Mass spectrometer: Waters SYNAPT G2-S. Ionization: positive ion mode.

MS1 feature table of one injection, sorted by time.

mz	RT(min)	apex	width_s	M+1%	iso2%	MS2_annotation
407.130	5.51	3.8e3	17	-	-
401.177	5.65	5.7e3	20	-	-
217.084	5.65	4.0e3	20	-	-
371.167	5.73	1.9e4	12	-	-
328.211	5.79	3.4e4	12	18	-
345.188	5.79	6.0e3	20	-	-
130.050	5.79	4.0e3	20	-	-
286.201	5.85	4.1e4	12	-	-
267.122	5.85	1.9e4	15	-	-
207.102	5.85	7.4e3	20	-	-
125.096	5.85	7.0e3	15	-	-
145.065	5.85	4.1e3	15	-	-
130.065	5.93	7.3e4	24	-	-
473.197	5.93	9.4e3	15	-	-
565.260	5.99	5.8e4	17	27	9
303.195	5.99	4.5e4	17	-	-	C19H27O3+
257.190	5.99	4.0e4	17	-	-
285.184	5.99	3.3e4	13	-	-
298.201	5.99	3.2e4	17	25	-
331.226	5.99	3.1e4	29	29	-
313.216	5.99	2.7e4	29	23	-
295.205	5.99	2.5e4	29	-	-
469.202	5.99	1.7e4	17	-	-
239.179	5.99	1.7e4	22	-	-
372.237	5.99	1.2e4	17	21	-
223.096	5.99	8.3e3	17	-	-
165.055	5.99	7.7e3	17	-	-
283.205	5.99	7.4e3	25	-	-
159.117	5.99	5.7e3	17	-	-
431.185	5.99	5.2e3	17	-	-
199.148	5.99	5.2e3	29	-	-
227.143	5.99	5.1e3	25	-	-
141.070	5.99	4.1e3	17	-	-
423.162	5.99	4.1e3	20	-	-
477.134	5.99	4.0e3	29	-	-
385.146	5.99	4.0e3	37	-	-
137.059	5.99	3.9e3	20	-	-
128.062	5.99	3.7e3	17	-	-
330.227	6.07	4.7e5	17	16	2
477.172	6.07	1.4e5	22	-	-
288.216	6.07	8.9e4	17	16	-
165.091	6.07	6.8e4	17	-	-
463.156	6.07	4.0e4	17	-	-
151.075	6.07	2.1e4	17	-	-
533.234	6.07	1.8e4	22	-	-
247.132	6.07	9.2e3	17	-	-
279.158	6.07	8.9e3	17	-	-
137.096	6.07	7.5e3	21	-	-
247.094	6.07	7.1e3	17	-	-
287.125	6.07	6.7e3	17	-	-
229.143	6.07	5.9e3	25	-	-
245.117	6.07	4.2e3	13	-	-
455.187	6.13	2.3e4	17	21	-
400.268	6.13	2.3e4	25	-	-
478.262	6.13	1.2e4	12	-	-
501.228	6.13	1.1e4	34	-	-
327.213	6.13	4.9e3	17	-	-
221.153	6.13	4.0e3	66	-	-
402.283	6.21	4.6e4	24	-	-
464.189	6.21	3.5e4	29	-	-
145.065	6.21	2.5e4	16	-	-
529.258	6.21	1.6e4	17	-	-
507.256	6.21	8.3e3	29	-	-
131.086	6.21	7.6e3	24	-	-
115.054	6.21	6.9e3	16	-	-
525.267	6.21	6.7e3	34	-	-
535.212	6.21	6.5e3	21	-	-
435.160	6.21	6.4e3	21	-	-
308.185	6.21	6.3e3	21	-	-
324.180	6.21	6.1e3	21	-	-
219.137	6.21	5.8e3	16	-	-
471.217	6.21	5.7e3	24	-	-
163.075	6.21	4.0e3	12	-	-
300.216	6.27	1.4e6	17	15	-	C16H30NO4+
457.202	6.27	3.2e5	12	19	4
374.252	6.27	4.2e4	16	-	-
223.169	6.27	3.6e4	12	-	-
332.185	6.27	2.2e4	17	-	-
205.158	6.27	1.8e4	12	-	-
139.112	6.27	1.5e4	21	-	-
281.171	6.27	1.4e4	12	-	-
261.148	6.27	1.4e4	17	19	-
399.200	6.27	1.1e4	17	-	-
133.101	6.27	8.1e3	29	-	-
455.223	6.27	7.9e3	21	-	-
187.148	6.27	7.8e3	17	-	-
301.180	6.27	7.0e3	25	-	-
151.112	6.27	6.7e3	25	-	-
263.125	6.27	6.7e3	21	-	-
179.106	6.27	6.3e3	21	-	-
243.137	6.27	6.3e3	21	-	-
301.140	6.27	5.6e3	24	-	-
161.096	6.27	4.9e3	29	-	-
105.070	6.27	3.9e3	33	-	-
411.161	6.33	6.3e4	16	18	-
563.243	6.33	3.5e4	16	-	-
347.221	6.33	2.9e4	21	-	-
329.210	6.33	1.9e4	16	-	-
235.130	6.33	1.7e4	16	-	-
490.262	6.33	1.7e4	16	29	-
297.167	6.33	1.3e4	16	-	-
360.272	6.33	1.1e4	21	-	-
281.135	6.33	9.8e3	21	-	-
195.137	6.33	7.6e3	21	-	-
354.226	6.33	6.6e3	24	22	-
189.127	6.33	6.1e3	21	-	-
249.148	6.33	5.8e3	21	-	-
397.254	6.33	5.2e3	45	-	-
177.127	6.33	4.9e3	16	-	-
396.238	6.33	4.2e3	16	-	-
407.166	6.33	3.9e3	21	-	-
310.201	6.41	4.1e6	17	17	-
251.127	6.41	9.3e4	21	13	-
412.283	6.41	5.6e4	25	-	-
477.171	6.41	5.0e4	12	-	-
358.257	6.41	4.2e4	17	21	-
165.091	6.41	3.9e4	17	-	-
149.096	6.41	2.5e4	17	-	-
121.101	6.41	2.2e4	17	-	-
147.044	6.41	1.7e4	29	-	-
273.110	6.41	1.4e4	17	-	-
253.195	6.41	1.2e4	17	-	-
271.205	6.41	1.2e4	29	21	-
505.238	6.41	9.7e3	21	23	-
245.153	6.41	7.8e3	17	-	-
259.132	6.41	5.8e3	41	-	-
365.119	6.41	5.6e3	17	-	-
217.158	6.41	5.3e3	29	-	-
233.116	6.41	4.8e3	25	-	-
333.242	6.47	1.2e4	17	-	-
289.216	6.47	8.6e3	33	-	-
398.254	6.47	8.2e3	17	-	-
409.145	6.47	5.9e3	38	-	-
201.054	6.47	5.4e3	17	-	-
336.216	6.55	1.1e5	22	-	-
287.200	6.55	1.0e5	22	-	-	C19H27O2+
413.176	6.55	8.4e4	17	20	-
549.263	6.55	1.2e4	25	38	-
269.189	6.55	1.1e4	22	-	-
427.195	6.55	1.1e4	29	-	-
237.146	6.55	1.1e4	17	-	-
267.122	6.55	7.6e3	25	-	-
291.119	6.55	7.4e3	12	-	-
293.135	6.55	7.2e3	17	-	-
161.133	6.55	6.7e3	17	-	-
179.143	6.55	5.7e3	21	-	-
429.148	6.55	5.3e3	29	-	-
229.158	6.55	4.7e3	25	-	-
467.185	6.55	3.8e3	29	-	-
356.242	6.61	7.6e4	12	21	-
330.227	6.61	6.2e4	17	-	-
177.091	6.61	1.9e4	21	-	-
265.140	6.61	1.6e4	25	-	-
529.259	6.61	1.5e4	21	-	-
317.210	6.61	8.6e3	17	-	-
400.268	6.61	8.4e3	13	-	-
535.248	6.61	7.6e3	33	-	-
293.173	6.61	5.4e3	33	-	-
144.102	6.61	5.3e3	41	-	-
437.177	6.61	5.0e3	54	30	-
123.117	6.61	4.1e3	29	-	-
312.216	6.70	5.6e5	16	15	-
451.192	6.70	2.8e4	21	-	-
253.143	6.70	1.8e4	21	-	-
439.192	6.70	1.3e4	29	21	-
316.157	6.70	7.6e3	24	-	-
557.291	6.70	5.0e3	24	-	-
315.158	6.70	4.5e3	12	-	-
217.032	6.70	4.3e3	12	-	-
235.169	6.70	3.9e3	46	-	-
338.232	6.76	1.5e5	12	-	-
344.242	6.76	5.6e4	21	-	-
459.218	6.76	2.5e4	21	-	-
295.151	6.76	2.3e4	21	-	-
360.273	6.76	1.7e4	29	-	-
151.075	6.76	1.3e4	25	-	-
367.135	6.76	9.9e3	24	-	-
277.141	6.76	9.9e3	16	-	-
191.106	6.76	7.7e3	25	-	-
289.179	6.76	7.0e3	17	-	-
411.161	6.76	6.7e3	21	-	-
307.189	6.76	4.3e3	17	-	-
314.232	6.82	1.0e6	12	16	-
255.159	6.82	3.9e4	12	-	-
355.262	6.82	2.4e4	21	-	-
213.146	6.82	1.1e4	12	-	-
373.272	6.82	6.0e3	33	27	-
153.127	6.82	5.8e3	20	-	-
384.273	6.82	5.7e3	49	-	-
415.192	6.82	5.6e3	24	-	-
175.112	6.82	5.5e3	16	-	-
443.188	6.82	5.4e3	17	-	-
453.208	6.82	5.0e3	16	-	-
358.258	6.90	3.3e5	13	17	-
219.174	6.90	1.0e5	12	-	-	C15H23O+
519.217	6.90	4.5e4	17	-	-
165.091	6.90	2.7e4	17	-	-
237.148	6.90	2.6e4	20	-	-
319.190	6.90	2.3e4	20	-	-
301.179	6.90	1.1e4	17	-	-
495.220	6.90	8.8e3	25	-	-
359.182	6.90	8.1e3	17	26	-
203.143	6.90	7.2e3	17	-	-
169.103	6.90	6.1e3	24	-	-
321.167	6.90	4.2e3	25	-	-
321.204	6.90	4.2e3	29	-	-
317.174	6.96	7.6e4	29	-	-	C19H25O4+
275.127	6.96	4.4e4	20	-	-
535.284	6.96	2.5e4	20	-	-
430.293	6.96	9.9e3	17	-	-
412.283	6.96	5.9e3	22	-	-
179.143	6.96	5.0e3	17	-	-
283.241	6.96	4.6e3	20	-	-
432.308	6.96	4.6e3	32	-	-
416.201	6.96	4.0e3	13	-	-
303.194	6.96	4.0e3	20	-	-
441.208	7.04	3.8e4	17	23	-
414.298	7.04	3.5e4	12	30	-	C26H40NO3+
251.127	7.04	3.1e4	13	-	-
369.151	7.04	3.0e4	24	-	-
340.248	7.04	1.2e4	17	27	-
485.233	7.04	1.1e4	12	-	-
199.021	7.04	7.6e3	17	-	-
395.239	7.04	7.4e3	51	-	-
511.249	7.04	6.7e3	29	-	-
261.109	7.04	6.6e3	17	-	-
265.178	7.04	4.5e3	25	-	-
189.164	7.04	4.5e3	34	-	-
443.220	7.04	3.9e3	20	-	-
207.174	7.04	3.8e3	17	-	-
255.210	7.10	2.0e4	17	-	-
541.295	7.10	1.5e4	13	-	-
479.223	7.10	8.1e3	17	-	-
393.151	7.10	7.9e3	20	-	-
233.153	7.10	7.4e3	29	-	-
344.188	7.18	6.5e3	17	-	-
533.269	7.18	6.2e3	33	-	-
163.148	7.18	5.5e3	15	-	-
631.342	7.18	3.9e3	20	-	-
330.263	7.24	7.1e3	17	-	-
448.305	7.29	1.5e5	29	-	-	C26H42NO5+
430.294	7.29	1.2e4	15	-	-
342.263	7.37	2.4e4	20	-	-
513.265	7.37	2.1e4	12	-	-
279.231	7.37	6.2e3	28	-	-
355.262	7.43	5.4e4	13	-	-
149.096	7.43	4.9e3	21	-	-
288.289	7.51	2.0e5	12	-	-
416.314	7.51	9.7e3	17	-	-
368.279	7.57	5.8e3	23	-	-
317.174	7.65	2.9e4	15	-	-
357.166	7.65	1.3e4	23	-	-
303.195	7.65	5.3e3	23	-	-
399.243	7.71	6.1e4	12	-	-
209.117	7.71	4.6e4	20	-	-
329.172	7.71	5.8e3	36	-	-
268.263	7.98	1.1e4	20	-	-
149.096	8.04	5.7e3	13	-	-
359.239	8.23	4.7e4	12	16	-
139.988	8.37	6.3e3	137	-	-
365.135	8.70	2.7e4	15	-	-
610.354	8.78	2.6e4	17	-	-
601.003	8.78	1.8e4	17	-	-
585.993	8.78	1.4e4	20	96	-
581.338	8.78	1.2e4	22	-	-
630.353	8.78	1.1e4	20	-	-
579.350	8.78	9.9e3	13	-	-
635.344	8.78	3.9e3	20	-	-
521.967	8.84	4.6e4	24	-	-
536.643	8.84	4.2e4	20	-	-
771.457	8.84	4.1e4	17	-	-
527.292	8.84	2.7e4	17	-	-
727.431	8.84	2.3e4	17	-	-
542.302	8.84	2.2e4	17	-	-
735.418	8.84	1.4e4	17	-	-
565.994	8.84	1.4e4	13	82	-
571.652	8.84	7.6e3	13	-	-
713.405	8.84	6.6e3	22	-	-
478.277	8.84	3.7e3	12	-	-
617.366	8.92	5.8e4	17	27	-
661.391	8.92	4.1e4	17	67	-
625.353	8.92	3.2e4	25	62	-
647.365	8.92	3.2e4	17	-	-
669.378	8.92	2.3e4	17	66	-
683.404	8.92	2.1e4	12	71	-
658.914	8.92	1.9e4	17	-	-
691.392	8.92	1.2e4	17	69	-
705.418	8.92	1.1e4	17	-	-
596.352	8.92	7.9e3	24	-	-
301.140	8.92	6.1e3	13	-	-
529.314	8.98	4.1e4	20	23	-
515.288	8.98	2.0e4	25	-	-
485.288	8.98	2.0e4	17	-	-
573.340	8.98	1.4e4	13	66	-
463.777	8.98	4.0e3	20	-	-
771.483	9.06	1.5e5	24	39	-
815.510	9.06	7.1e4	15	-	-
728.461	9.06	4.2e4	20	-	-
441.262	9.06	1.6e4	15	-	-
595.380	9.12	9.5e4	17	-	-
639.406	9.12	8.7e4	17	-	-
551.353	9.12	5.6e4	20	-	-
683.431	9.12	4.1e4	12	-	-
507.327	9.12	1.7e4	12	24	-
699.405	9.12	1.6e4	12	-	-
678.476	9.12	1.1e4	25	-	-
419.275	9.17	1.2e4	15	-	-
463.301	9.17	1.2e4	12	-	-
375.250	9.17	1.1e4	15	-	-
350.266	9.17	9.2e3	12	-	-
282.279	9.17	4.0e3	12	-	-
297.239	9.31	1.7e4	17	17	-
473.343	9.39	9.5e3	25	-	-
341.265	9.39	8.5e3	17	20	-
429.317	9.39	5.0e3	13	-	-
311.255	9.59	4.5e4	17	17	-
355.281	9.59	1.6e4	17	17	-
327.228	9.59	4.5e3	20	-	-
337.234	9.65	2.5e4	12	-	-
256.263	9.65	1.3e4	15	-	-
282.279	9.73	6.5e3	17	-	-
270.278	9.73	5.0e3	13	-	-
282.221	9.79	2.0e4	16	20	-
325.271	9.86	9.2e3	16	-	-
551.629	9.86	6.3e3	13	-	-
173.078	9.86	3.9e3	244	-	-
369.296	10.00	1.0e4	15	20	-
170.096	10.00	6.5e3	244	-	-	C12H12N+
413.323	10.00	4.8e3	15	-	-
229.141	10.20	3.9e3	244	-	-
338.284	10.47	8.1e3	23	27	-
429.238	10.58	6.0e3	15	27	8
413.265	10.58	5.9e3	23	26	-
217.105	10.58	3.8e3	252	-	-
610.181	10.86	8.9e3	33	59	42
631.111	10.86	6.8e3	16	-	-
701.407	11.32	5.1e3	12	-	-
557.092	12.72	2.0e4	16	51	43
536.162	12.72	7.0e3	16	-	-
124.087	13.18	2.3e4	28	-	-
102.128	13.18	6.6e3	20	7	-
103.956	13.26	8.8e3	20	-	-
144.982	13.26	4.1e3	168	-	-
128.143	13.32	4.1e3	20	-	-
230.140	13.38	1.0e4	12	-	-
247.166	13.38	9.7e3	20	-	-
165.113	13.38	4.0e3	33	-	-
139.988	13.46	3.0e4	13	-	-
100.957	13.46	1.7e4	13	-	-
141.983	13.46	1.0e4	13	-	-
113.964	13.65	2.2e4	36	-	-
141.959	13.65	7.2e3	39	-	-
137.988	13.79	2.0e4	36	7	-
158.961	13.79	3.9e3	43	-	-
117.935	13.79	3.9e3	43	-	-
190.933	13.85	7.8e3	51	-	-
126.972	13.85	5.0e3	47	8	7
112.956	13.85	4.1e3	47	-	-
